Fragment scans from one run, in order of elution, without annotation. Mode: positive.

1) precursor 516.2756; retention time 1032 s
{"data": {"516.2756": 999, "514.3152": 69, "488.2795": 56, "488.2374": 55, "487.2369": 158, "482.2890": 111}}

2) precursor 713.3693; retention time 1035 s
{"data": {"713.3698": 999, "536.2748": 112, "535.2700": 334, "391.3349": 68, "377.3181": 65, "362.2353": 125, "184.0731": 185, "140.0374": 136, "126.0215": 111, "115.0866": 63}}

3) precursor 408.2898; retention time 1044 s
{"data": {"408.2889": 999, "327.2270": 66, "184.0730": 116}}

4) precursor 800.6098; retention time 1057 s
{"data": {"800.6069": 180, "798.6022": 74, "185.0760": 62, "184.0732": 999, "168.0778": 51, "104.1071": 133}}

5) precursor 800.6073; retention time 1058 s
{"data": {"800.6062": 242, "798.6017": 61, "185.0759": 52, "184.0728": 999, "132.1014": 58, "104.1068": 196}}

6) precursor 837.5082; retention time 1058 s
{"data": {"837.5097": 391, "646.3250": 41, "645.3212": 93, "414.1740": 41, "191.1788": 70, "185.0755": 55, "184.0728": 999}}

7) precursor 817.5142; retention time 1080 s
{"data": {"817.5152": 300, "815.6340": 45, "814.6324": 67, "786.4930": 69, "785.4896": 100, "594.3049": 56, "593.3009": 139, "356.2223": 75, "185.0757": 55, "184.0729": 999}}

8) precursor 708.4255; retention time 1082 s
{"data": {"708.4258": 606, "706.4681": 57, "520.2625": 67, "519.2569": 378, "518.2540": 999, "184.0730": 64, "148.0033": 77}}

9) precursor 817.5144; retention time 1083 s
{"data": {"817.5146": 287, "815.6334": 46, "814.6300": 66, "786.4900": 58, "785.4895": 109, "594.3041": 51, "593.3015": 115, "356.2213": 64, "185.0762": 55, "184.0730": 999}}

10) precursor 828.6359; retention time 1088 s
{"data": {"828.6351": 198, "826.6323": 70, "185.0760": 52, "184.0728": 999, "132.1013": 46, "104.1068": 180}}

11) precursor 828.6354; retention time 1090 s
{"data": {"828.6358": 169, "826.6331": 76, "184.0728": 999, "132.1018": 58, "104.1068": 161}}

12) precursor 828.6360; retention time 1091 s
{"data": {"828.6356": 154, "826.6316": 88, "185.0760": 61, "184.0728": 999, "104.1067": 143}}

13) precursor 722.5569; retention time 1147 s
{"data": {"722.5563": 999, "678.5048": 25, "677.5004": 43, "591.4594": 33, "184.0732": 59, "155.0701": 54, "74.0961": 78, "69.0335": 40}}

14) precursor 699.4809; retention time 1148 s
{"data": {"699.4802": 999, "615.4543": 26, "614.4497": 78, "613.4437": 209, "527.4067": 49}}

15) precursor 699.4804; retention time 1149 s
{"data": {"699.4796": 999, "614.4477": 91, "613.4445": 205, "527.4073": 37}}

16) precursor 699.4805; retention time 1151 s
{"data": {"699.4797": 999, "614.4477": 101, "613.4435": 291, "527.4080": 63}}

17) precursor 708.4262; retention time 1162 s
{"data": {"708.4261": 720, "678.4102": 159, "677.4066": 369, "676.4002": 271, "645.5474": 41, "519.2569": 93, "518.2537": 285, "488.2364": 79, "487.2315": 416, "486.2276": 999}}

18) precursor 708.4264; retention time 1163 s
{"data": {"708.4264": 766, "678.4099": 174, "677.4069": 419, "676.4003": 272, "519.2568": 117, "518.2543": 284, "488.2372": 84, "487.2317": 448, "486.2277": 999}}

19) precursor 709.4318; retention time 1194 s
{"data": {"709.4315": 771, "679.4162": 54, "678.4104": 216, "677.4060": 537, "676.4006": 269, "519.2579": 90, "518.2531": 264, "488.2357": 110, "487.2316": 415, "486.2271": 999}}

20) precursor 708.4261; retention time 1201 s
{"data": {"708.4266": 999, "678.4096": 203, "677.4061": 442, "676.4005": 293, "607.3919": 87, "551.3281": 89, "519.2564": 158, "518.2534": 393, "487.2318": 86, "486.2278": 213}}

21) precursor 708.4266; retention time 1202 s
{"data": {"708.4262": 999, "678.4118": 206, "677.4072": 498, "676.4011": 365, "663.4539": 88, "607.3922": 122, "551.3292": 109, "519.2580": 142, "518.2549": 394, "486.2280": 233}}

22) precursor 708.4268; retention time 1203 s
{"data": {"708.4259": 999, "678.4111": 229, "677.4060": 471, "676.3994": 329, "607.3916": 144, "551.3281": 187, "519.2581": 177, "518.2538": 444, "487.2314": 100, "486.2274": 275}}

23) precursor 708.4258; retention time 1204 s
{"data": {"708.4260": 999, "678.4121": 222, "677.4059": 484, "676.3990": 369, "663.4553": 105, "607.3914": 150, "551.3281": 140, "519.2579": 169, "518.2539": 488, "486.2275": 237}}

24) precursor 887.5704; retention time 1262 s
{"data": {"887.5702": 722, "610.2750": 171, "609.2714": 432, "608.2642": 185, "593.2680": 84, "592.2647": 371, "591.2609": 999, "559.2355": 160, "549.2502": 167, "531.2402": 230}}

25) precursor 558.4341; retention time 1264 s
{"data": {"317.2133": 215, "316.2097": 999, "232.1151": 210, "191.1804": 52, "138.0372": 143, "121.1004": 41, "107.0854": 48}}

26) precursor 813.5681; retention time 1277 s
{"data": {"813.5678": 622, "537.2753": 62, "536.2737": 364, "535.2702": 999, "534.2625": 311, "184.0734": 175}}

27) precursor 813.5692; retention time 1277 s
{"data": {"813.5690": 623, "537.2774": 58, "536.2733": 325, "535.2701": 999, "534.2625": 322, "184.0735": 199}}

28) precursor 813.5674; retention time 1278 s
{"data": {"813.5685": 624, "537.2763": 61, "536.2742": 333, "535.2707": 999, "534.2637": 334, "184.0734": 214}}

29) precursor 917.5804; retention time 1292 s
{"data": {"917.5800": 611, "830.5717": 56, "640.2842": 63, "639.2817": 195, "607.2552": 65, "579.2623": 41, "553.2749": 154, "552.2710": 589, "551.2659": 999}}

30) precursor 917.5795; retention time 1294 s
{"data": {"917.5795": 660, "831.5737": 53, "830.5698": 71, "640.2864": 80, "639.2827": 204, "607.2558": 83, "553.2756": 169, "552.2703": 625, "551.2658": 999, "184.0721": 52}}

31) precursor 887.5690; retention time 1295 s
{"data": {"887.5688": 645, "610.2748": 165, "609.2711": 442, "608.2638": 156, "592.2640": 380, "591.2610": 999, "559.2347": 161, "549.2497": 169, "532.2430": 86, "531.2401": 229}}

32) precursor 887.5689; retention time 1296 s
{"data": {"887.5690": 718, "610.2740": 162, "609.2700": 448, "608.2631": 165, "593.2661": 91, "592.2635": 386, "591.2603": 999, "559.2344": 172, "549.2491": 185, "531.2388": 230}}

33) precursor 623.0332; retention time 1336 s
{"data": {"623.0312": 999, "558.0174": 291, "540.0056": 754, "477.9902": 317, "475.9952": 210, "455.9874": 350, "393.9702": 313}}

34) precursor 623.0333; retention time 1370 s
{"data": {"623.0318": 999, "558.0163": 337, "540.0053": 881, "477.9883": 364, "475.9932": 274, "455.9870": 247, "413.9783": 192, "393.9704": 201, "331.9542": 226}}

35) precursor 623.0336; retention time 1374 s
{"data": {"623.0313": 999, "558.0162": 290, "540.0061": 740, "477.9889": 363, "475.9957": 253, "455.9870": 229, "415.9722": 224, "413.9778": 247, "393.9701": 242}}

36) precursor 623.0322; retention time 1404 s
{"data": {"623.0323": 999, "558.0152": 403, "540.0068": 930, "477.9886": 403, "475.9941": 245, "455.9860": 287, "393.9692": 436, "331.9527": 268}}

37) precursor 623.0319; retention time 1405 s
{"data": {"623.0315": 999, "558.0184": 317, "540.0063": 906, "477.9899": 432, "475.9938": 250, "455.9894": 235, "413.9755": 220, "393.9707": 407, "331.9533": 237}}

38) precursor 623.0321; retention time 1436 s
{"data": {"623.0313": 999, "558.0156": 343, "540.0052": 920, "477.9893": 302, "475.9943": 359, "413.9760": 212, "393.9705": 368}}

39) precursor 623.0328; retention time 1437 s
{"data": {"623.0317": 999, "558.0172": 257, "540.0059": 784, "477.9894": 355, "475.9929": 260, "455.9891": 227, "415.9745": 156, "413.9779": 183, "393.9713": 254, "331.9535": 151}}

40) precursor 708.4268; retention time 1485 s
{"data": {"708.4263": 290, "706.5385": 197, "678.4149": 71, "676.4000": 100, "518.2547": 144, "487.2314": 70, "486.2279": 211, "185.0760": 76, "184.0733": 999, "124.9995": 56}}

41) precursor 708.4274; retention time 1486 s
{"data": {"708.4260": 324, "706.5377": 216, "678.4151": 77, "677.4058": 66, "676.4015": 94, "518.2547": 200, "487.2321": 112, "486.2279": 301, "185.0756": 53, "184.0734": 999}}

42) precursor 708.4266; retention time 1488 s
{"data": {"708.4254": 431, "706.5372": 214, "678.4150": 81, "677.4024": 75, "676.4002": 128, "519.2571": 65, "518.2530": 197, "487.2310": 111, "486.2268": 402, "184.0729": 999}}

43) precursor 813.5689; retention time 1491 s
{"data": {"813.5673": 127, "536.2733": 52, "535.2692": 154, "534.2622": 56, "185.0767": 46, "184.0731": 999}}

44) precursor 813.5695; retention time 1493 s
{"data": {"813.5676": 145, "536.2756": 63, "535.2709": 205, "534.2637": 76, "185.0767": 49, "184.0731": 999}}

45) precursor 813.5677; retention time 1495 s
{"data": {"813.5677": 168, "536.2730": 64, "535.2697": 226, "534.2615": 78, "533.2551": 43, "185.0769": 67, "184.0731": 999}}

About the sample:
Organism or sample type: Dactylospongia (sponge)
Method: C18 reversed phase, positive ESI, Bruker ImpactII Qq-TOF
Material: frozen sponge tissue
Extract: dichloromethane-methanol (1:1)
Setting: Solomon Islands
Project: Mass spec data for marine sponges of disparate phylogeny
